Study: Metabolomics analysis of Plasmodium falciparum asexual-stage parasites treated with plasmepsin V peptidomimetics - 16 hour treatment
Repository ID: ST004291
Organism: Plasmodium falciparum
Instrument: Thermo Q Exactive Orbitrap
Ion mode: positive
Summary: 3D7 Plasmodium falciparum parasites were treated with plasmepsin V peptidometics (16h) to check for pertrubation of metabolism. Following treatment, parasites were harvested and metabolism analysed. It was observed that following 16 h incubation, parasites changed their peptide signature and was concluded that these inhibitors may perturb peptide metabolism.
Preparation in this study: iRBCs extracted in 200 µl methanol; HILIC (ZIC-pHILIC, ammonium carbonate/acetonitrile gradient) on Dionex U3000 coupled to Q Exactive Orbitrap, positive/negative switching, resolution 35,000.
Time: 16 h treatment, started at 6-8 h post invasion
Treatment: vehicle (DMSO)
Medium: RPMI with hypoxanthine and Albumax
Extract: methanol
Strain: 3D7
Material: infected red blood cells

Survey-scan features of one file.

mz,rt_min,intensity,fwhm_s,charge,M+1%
85.064,14.30,4.5e4,7,-,-
796.781,14.32,1.6e5,11,-,-
838.640,14.32,8.0e4,5,-,-
185.070,14.33,2.8e5,7,-,-
413.288,14.33,2.0e5,7,-,-
817.711,14.33,1.4e5,6,-,-
198.088,14.33,1.1e5,6,-,-
114.893,14.35,3.5e5,16,-,-
195.101,14.35,2.4e5,817,-,-
1008.070,14.35,1.6e5,7,-,-
86.096,14.35,1.6e5,7,-,-
158.021,14.35,1.2e5,9,-,-
124.999,14.37,3.4e5,12,-,-
206.055,14.37,1.6e5,9,-,-
340.216,14.37,1.5e5,27,-,-
104.107,14.37,6.3e4,11,-,-
367.139,14.38,3.6e5,8,-,-
184.141,14.38,2.2e5,8,-,-
186.828,14.38,1.7e5,9,-,-
336.690,14.38,1.7e5,8,-,-
130.069,14.38,1.6e5,13,-,-
1006.072,14.38,1.5e5,8,-,-
338.687,14.38,1.4e5,8,-,-
262.758,14.38,1.3e5,15,-,-
264.756,14.38,1.1e5,10,-,-
98.984,14.40,2.3e5,11,-,-
295.961,14.40,1.5e5,5,-,-
260.760,14.40,1.5e5,14,-,-
188.826,14.40,1.3e5,15,-,-
334.693,14.40,1.3e5,11,-,-
484.554,14.40,1.2e5,5,-,-
223.032,14.41,3.6e5,11,-,-
184.138,14.41,3.3e5,12,-,-
184.003,14.41,1.5e5,9,-,-
214.100,14.41,8.5e4,75,-,-
184.104,14.43,3.2e5,17,-,-
422.105,14.43,1.4e5,13,-,-
268.103,14.44,9.6e4,8,-,-
167.034,14.46,8.4e4,25,-,-
301.043,14.46,8.3e4,10,-,-
